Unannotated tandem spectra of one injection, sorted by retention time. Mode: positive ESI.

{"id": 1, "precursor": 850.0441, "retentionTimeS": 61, "mzs": [374.8794,391.8361,402.0379,452.7521,470.8550,645.4853,676.9859,705.7526,742.6176,759.7081,796.7151,803.4625,807.9971,808.1136,808.2364,809.0129,810.7676,812.8715,814.6123,850.0533], "intensities": [9,8,7,10,11,6,5,5,8,10,4,4,100,8,7,16,4,5,5,8]}

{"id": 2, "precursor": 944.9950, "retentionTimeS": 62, "mzs": [255.0875,306.0484,522.4430,539.9021,587.7582,588.5579,644.5819,656.8480,700.9503,739.1011,750.9728,768.5168,782.6277,817.8726,829.8888,836.7576,855.7942,914.2968,926.4061,927.1686,945.0016], "intensities": [53,32,26,33,33,32,24,29,27,40,30,19,21,30,34,30,33,20,27,30,100]}

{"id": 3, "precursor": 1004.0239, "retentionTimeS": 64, "mzs": [157.0812,404.2013,478.8167,581.8742,614.6713,649.8362,656.8531,662.6738,684.5690,703.6158,730.5280,814.2213,844.8041,879.9677,912.4405,922.0196,943.9881,944.0991,944.1757,944.4445,944.9863,945.5505,952.5010,975.9938], "intensities": [9,8,15,7,9,10,11,7,5,7,8,8,7,10,6,8,100,10,12,4,32,8,5,7]}

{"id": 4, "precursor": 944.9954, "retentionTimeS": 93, "mzs": [436.5105,532.8399,625.0146,628.9667,657.4084,673.2158,692.6961,702.6985,709.7297,738.6849,766.4736,774.7785,777.5974,781.6659,790.8740,792.1100,810.6063,834.1375,851.6760,853.0980,880.4630,890.8095,901.9865,927.6649,944.9982], "intensities": [23,23,26,14,29,21,18,19,15,22,49,42,28,19,23,26,38,20,19,18,35,23,19,18,100]}

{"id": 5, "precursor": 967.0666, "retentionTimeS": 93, "mzs": [573.0854,614.0455,656.7613,667.9549,734.0029,736.2504,748.6811,755.6102,759.5057,784.4471,789.9296,796.5640,804.7141,812.6508,822.7403,830.0147,851.6935,857.7957,902.9539,914.7235,920.3112,922.0073,923.0190,923.9753,924.0306,925.5601,928.1130,934.5677], "intensities": [8,12,8,11,8,8,11,8,13,6,8,10,8,11,7,13,6,12,9,16,9,100,25,13,9,8,11,7]}

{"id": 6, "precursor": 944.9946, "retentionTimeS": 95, "mzs": [165.0092,224.0202,436.3360,440.6693,444.3239,476.9784,498.7725,504.7972,612.8589,613.6859,648.8533,674.2631,751.7900,756.5557,806.9430,807.0164,833.7527,858.7040,908.6852,941.0020,942.9421,944.9841], "intensities": [38,26,25,50,27,32,34,29,29,37,20,28,20,26,21,43,37,43,32,39,36,100]}

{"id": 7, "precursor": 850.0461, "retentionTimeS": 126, "mzs": [115.0378,260.8952,430.7401,460.7475,462.8065,479.1385,522.6974,535.1274,596.8823,598.7049,606.7768,607.9820,628.9119,642.6704,646.1169,664.7016,677.9640,714.6898,728.7183,805.1878,807.6151,807.9986,808.1149,808.9953,809.9920,814.7374,815.6284,850.0480], "intensities": [12,10,5,7,10,8,9,9,11,9,6,11,12,7,8,9,11,8,7,5,6,100,6,26,8,5,7,18]}

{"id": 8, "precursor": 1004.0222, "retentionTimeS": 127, "mzs": [420.8017,559.1511,573.9556,585.1295,592.6548,653.7741,666.8146,668.9106,690.9391,720.8673,752.7003,791.9866,812.6391,837.6947,854.5207,860.7322,866.5916,882.7822,919.1776,920.5823,922.0062,943.9055,943.9900,944.1019,944.9984,945.2017,945.9969,953.2983], "intensities": [11,7,10,12,8,7,8,7,8,14,12,9,10,13,10,9,8,8,13,8,8,13,100,9,32,10,10,9]}

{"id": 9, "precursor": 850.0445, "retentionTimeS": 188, "mzs": [140.0737,253.1197,362.9371,374.7794,439.1517,454.8653,482.4861,482.7700,508.8607,534.1393,556.7988,576.7690,594.0592,611.9439,613.8435,649.0864,669.9600,675.9676,678.8131,711.1973,713.7601,725.7432,740.8151,805.9326,807.9990,809.0061,809.9725,810.0630], "intensities": [13,10,10,11,11,8,10,7,7,9,7,8,9,8,7,9,8,9,8,7,10,9,11,12,100,15,9,7]}

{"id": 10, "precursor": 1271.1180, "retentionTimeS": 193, "mzs": [106.0640,162.0352,174.0582,191.0846,192.0468,198.2446,267.1159,274.1565,327.1399,340.0574,350.1167,350.1766,351.1207,351.2737,352.1116,353.2848,363.2819,364.8331,371.1096,756.5121,914.7657,921.9979,923.0198,924.0118,943.9986,1030.1064,1042.2321,1098.0935], "intensities": [10,8,11,10,7,11,11,8,9,9,100,7,19,8,15,12,7,7,7,8,8,13,12,9,11,7,8,8]}

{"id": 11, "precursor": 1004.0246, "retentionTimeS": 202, "mzs": [86.0947,156.0464,168.1056,353.2697,382.0685,456.6688,560.0822,623.8223,640.8775,674.2681,677.0583,703.9688,710.7095,724.6510,728.8470,746.3928,770.8658,780.7489,791.0192,812.5089,914.9511,921.9938,940.9713,943.9918,944.7679,945.0041,946.0106,994.3680], "intensities": [9,9,10,7,12,9,10,7,7,7,8,9,7,7,7,8,7,9,10,6,9,8,8,100,9,39,14,7]}

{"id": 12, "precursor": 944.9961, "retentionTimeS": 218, "mzs": [116.0721,124.0405,313.1731,466.8566,483.1283,492.8989,500.8525,552.3984,656.7869,665.8144,688.1468,701.9664,730.7913,736.6011,742.4717,748.6866,768.8695,786.7316,792.8264,795.6162,839.9750,840.8510,885.9572,920.6672,943.4429,944.9921], "intensities": [39,26,33,25,27,45,28,42,26,20,33,44,37,30,32,33,25,23,25,24,22,27,22,17,37,100]}

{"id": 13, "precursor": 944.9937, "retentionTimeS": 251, "mzs": [124.0360,162.0478,201.0786,211.0885,260.1091,404.9008,499.2609,517.2805,533.9554,577.2416,594.7424,597.9511,620.7528,712.9052,720.0457,745.9855,753.6659,759.7027,760.9470,763.3561,790.9633,818.7878,861.0180,874.2744,922.0123,942.7648,943.0396,944.9996], "intensities": [37,32,29,38,32,30,36,40,37,29,43,38,32,35,30,47,30,32,29,27,35,33,29,31,29,32,28,100]}

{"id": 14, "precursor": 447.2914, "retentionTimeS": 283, "mzs": [114.0952,124.0338,144.0660,150.0220,164.9811,169.0865,186.0693,202.9519,213.1208,227.0532,236.0945,236.9444,246.0414,258.1827,263.2024,266.8852,266.9891,273.1665,287.1093,293.1736,305.0475,315.0755,329.1563,334.9883,335.2722,361.2349,407.0356,447.2943], "intensities": [14,11,12,9,11,9,11,11,10,14,10,12,14,12,8,13,12,14,15,12,12,9,10,8,13,8,10,100]}

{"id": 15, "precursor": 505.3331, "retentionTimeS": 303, "mzs": [175.0313,181.0681,197.1071,198.1215,246.1100,258.9179,278.8866,286.9006,287.0858,297.8345,302.0034,317.9969,337.1968,338.9000,370.9027,374.9180,375.1874,376.9028,382.9511,392.9821,428.1367,429.0668,437.1212,446.2073,447.2283,490.6506,501.7470,505.3355], "intensities": [10,10,14,10,11,9,14,12,13,9,12,9,11,12,15,11,9,9,8,11,12,13,13,10,11,14,9,100]}

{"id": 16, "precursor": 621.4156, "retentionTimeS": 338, "mzs": [98.9869,136.0749,158.0917,174.1012,217.0271,220.9424,224.9344,228.1207,231.1057,282.9779,313.2081,339.9398,340.2221,367.2212,404.0491,405.9974,413.2754,430.2615,456.8088,471.1698,494.1394,498.9143,519.1766,519.9738,531.8076,535.1133,562.2339,621.4164], "intensities": [10,9,9,9,12,9,8,7,14,10,10,10,6,9,7,8,8,7,9,7,7,8,7,6,6,7,7,100]}

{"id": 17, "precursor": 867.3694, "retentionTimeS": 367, "mzs": [247.9532,289.7053,349.2422,353.1949,396.9800,398.1611,406.4342,437.1898,438.2022,443.7289,453.0143,453.1683,453.3613,454.1686,455.1716,539.1907,565.2169,647.1225,666.4244,672.9111,709.2739,725.1754,741.0366,776.6771,787.9861,796.2662,796.9227,815.4294], "intensities": [7,8,4,4,5,8,9,18,7,6,8,100,7,27,5,7,4,6,5,6,5,4,4,7,7,6,6,5]}

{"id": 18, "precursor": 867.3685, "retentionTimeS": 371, "mzs": [165.0015,316.9979,341.0587,413.2877,437.1086,437.1963,453.1660,453.2438,454.1737,455.1677,505.2929], "intensities": [3,3,4,3,3,6,100,3,27,11,3]}

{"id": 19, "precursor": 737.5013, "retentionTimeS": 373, "mzs": [184.0706,203.0990,230.0311,233.1743,242.9609,274.9105,329.0191,331.2331,340.0277,360.0455,425.1350,437.1896,442.1558,442.9085,483.3463,565.1364,576.1768,582.9387,596.9353,637.0834,663.7278,664.1068,680.2376,683.1440,688.0054,699.2823,734.5840,737.5014], "intensities": [9,13,9,9,8,8,9,8,12,13,9,19,9,9,11,8,8,12,10,9,15,8,8,16,10,8,8,100]}

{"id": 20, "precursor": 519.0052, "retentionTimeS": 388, "mzs": [86.1007,95.0845,107.0724,108.0868,119.0853,121.9967,124.9975,137.1274,149.1370,155.0127,161.1252,173.0147,184.0116,184.0737,185.0770,213.0048,217.1942,263.2327,265.9767,337.2710,345.0424,417.0383,422.8391,428.4946,439.1638,445.1497,485.1795,502.3571], "intensities": [9,11,9,7,6,6,9,6,7,8,6,7,6,100,7,6,7,12,6,22,7,6,6,7,7,6,6,6]}

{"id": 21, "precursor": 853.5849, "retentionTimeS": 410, "mzs": [104.1087,135.1005,137.0809,177.0913,184.0790,274.1170,374.0102,384.2047,395.2751,413.0980,487.0336,518.3252,577.3708,580.3935,602.2951,650.3177,653.3069,674.0465,738.0963,791.1761,807.9985,809.0023,809.0625,818.4583,838.5929,842.3388,845.3531,853.5857], "intensities": [17,14,14,10,13,9,9,13,11,9,8,10,12,10,13,8,13,9,9,8,31,28,13,11,9,9,9,100]}

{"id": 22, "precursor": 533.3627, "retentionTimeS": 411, "mzs": [125.0944,145.1034,149.0182,164.9301,184.0724,185.8796,191.1058,241.9521,253.9997,262.7576,287.1667,287.8476,293.2588,299.0537,321.0848,324.7283,350.8380,353.8828,357.2263,383.2079,421.3118,439.8311,450.6990,453.4590,463.1060,475.2089,531.6064,533.3667], "intensities": [11,11,7,5,9,6,8,6,5,8,9,5,6,5,8,6,7,5,10,9,8,5,11,10,9,6,5,100]}

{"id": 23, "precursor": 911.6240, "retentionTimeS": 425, "mzs": [87.0435,104.1046,118.0896,144.1018,169.1304,175.1286,184.0743,200.8984,226.9544,233.1684,234.1760,293.2281,319.2281,343.2614,489.3746,555.2614,557.2399,568.0848,594.3508,603.3493,633.7969,668.8698,673.3809,699.6141,729.4861,787.1163,878.5589,911.6215], "intensities": [13,16,13,12,11,12,15,12,16,15,11,11,11,14,16,11,14,12,12,13,15,12,15,19,11,12,13,100]}

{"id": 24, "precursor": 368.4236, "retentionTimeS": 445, "mzs": [81.0685,95.0478,116.0614,136.0611,136.9227,137.0972,149.0206,169.0064,183.1821,215.8342,220.0807,235.1426,248.9530,252.1245,265.8828,269.8879,280.1496,293.1669,301.1406,324.1304,324.3281,325.2408,325.3296,326.3279,351.3111,368.4225], "intensities": [4,8,9,9,9,12,6,14,8,14,8,11,9,11,14,11,8,10,8,12,49,6,11,10,5,100]}

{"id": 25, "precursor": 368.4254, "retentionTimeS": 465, "mzs": [91.0519,138.0905,142.1574,143.1537,177.0570,197.1881,199.0376,204.9449,211.1465,228.1810,244.0562,267.2654,286.1336,324.3222,325.3335,328.2700,339.1523,349.3223,350.2761,365.1826,368.4244], "intensities": [12,11,29,15,6,11,9,15,12,11,15,11,12,70,23,7,9,8,15,6,100]}

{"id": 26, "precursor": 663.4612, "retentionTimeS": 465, "mzs": [158.0669,184.0711,185.0838,210.1165,230.1008,316.2342,321.2292,333.2444,336.8576,343.0627,354.3243,357.9594,365.0953,366.2889,367.2978,393.0218,420.1866,451.2437,478.3376,482.0062,487.3058,505.3470,600.2676,603.1347,611.8754,633.4318,661.4465,663.4650], "intensities": [8,100,13,10,9,14,10,11,9,12,14,8,9,9,12,8,9,9,11,18,8,12,9,11,9,9,12,62]}

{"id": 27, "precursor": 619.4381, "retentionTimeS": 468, "mzs": [139.1649,154.9411,184.0739,190.1207,207.2107,223.1079,259.1581,282.2498,287.0591,296.2862,321.2453,330.2399,377.3047,384.1622,392.3208,408.7584,414.2465,439.3354,457.2728,471.9821,481.3651,527.1886,528.3394,539.2007,560.3793,615.2485,617.4067,619.4369], "intensities": [12,11,32,12,14,12,9,17,14,12,9,11,15,10,11,12,11,11,10,11,11,15,10,11,10,11,11,100]}

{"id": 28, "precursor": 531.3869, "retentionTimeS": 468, "mzs": [93.0698,145.8396,150.9732,151.0123,163.0161,217.0450,227.0085,234.0223,271.0518,282.2699,291.2167,321.1670,335.1306,348.8417,349.0868,350.3916,357.1139,381.2301,388.8675,397.2459,417.8308,451.1933,461.2260,472.3147,474.8540,487.5649,488.0742,531.3866], "intensities": [13,12,12,14,12,11,13,10,14,12,11,12,11,14,10,12,13,11,9,9,10,12,13,15,10,10,15,100]}

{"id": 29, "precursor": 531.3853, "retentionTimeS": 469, "mzs": [137.0577,142.9517,156.0441,164.9379,166.9994,171.0126,201.1296,219.0645,257.0917,285.2668,315.2346,315.8985,316.1353,317.2213,318.9016,343.2211,359.2469,362.2484,383.9634,392.3167,409.2166,419.3232,427.8245,466.0454,470.3337,511.0382,529.2626,531.3872], "intensities": [6,6,8,8,7,7,8,6,5,6,6,6,6,6,6,6,7,8,8,6,5,4,6,7,5,7,6,100]}

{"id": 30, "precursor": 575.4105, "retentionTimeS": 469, "mzs": [95.0982,97.1014,123.0397,126.0233,140.9976,147.0809,151.1515,162.0176,184.0684,191.0400,226.0481,242.2863,268.9189,274.2224,289.1679,299.9930,305.2037,310.0188,313.6766,339.2992,372.8388,373.2151,395.2713,401.1306,467.3380,478.3171,556.3068,575.4106], "intensities": [16,11,13,13,11,13,12,11,14,12,12,15,13,10,10,13,10,11,11,17,11,16,11,10,11,11,12,100]}

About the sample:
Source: Mus musculus
Acquired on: maXis
Study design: Metabolomes of organs from germ-free and specific pathogen free female mice were profiled to see how the microbiota shapes the chemistry of many body sites. Tissues were extracted with ethanol-water or methanol-water, with blanks and pooled mixes included.
Preparation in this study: Tissue and swab extracts in ethanol-water (9:1) or methanol-water (1:1) with sulfa drug internal standards; reverse phase C18 LC-MS, ESI positive, maXis impact HD QTOF.
Sample: health: healthy; genotype: germ free; extract: ethanol-water (9:1); method: extraction ethanol-water (9:1); C18 positive ESI; sex: female
Title: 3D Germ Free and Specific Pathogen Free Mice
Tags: mouse
Repository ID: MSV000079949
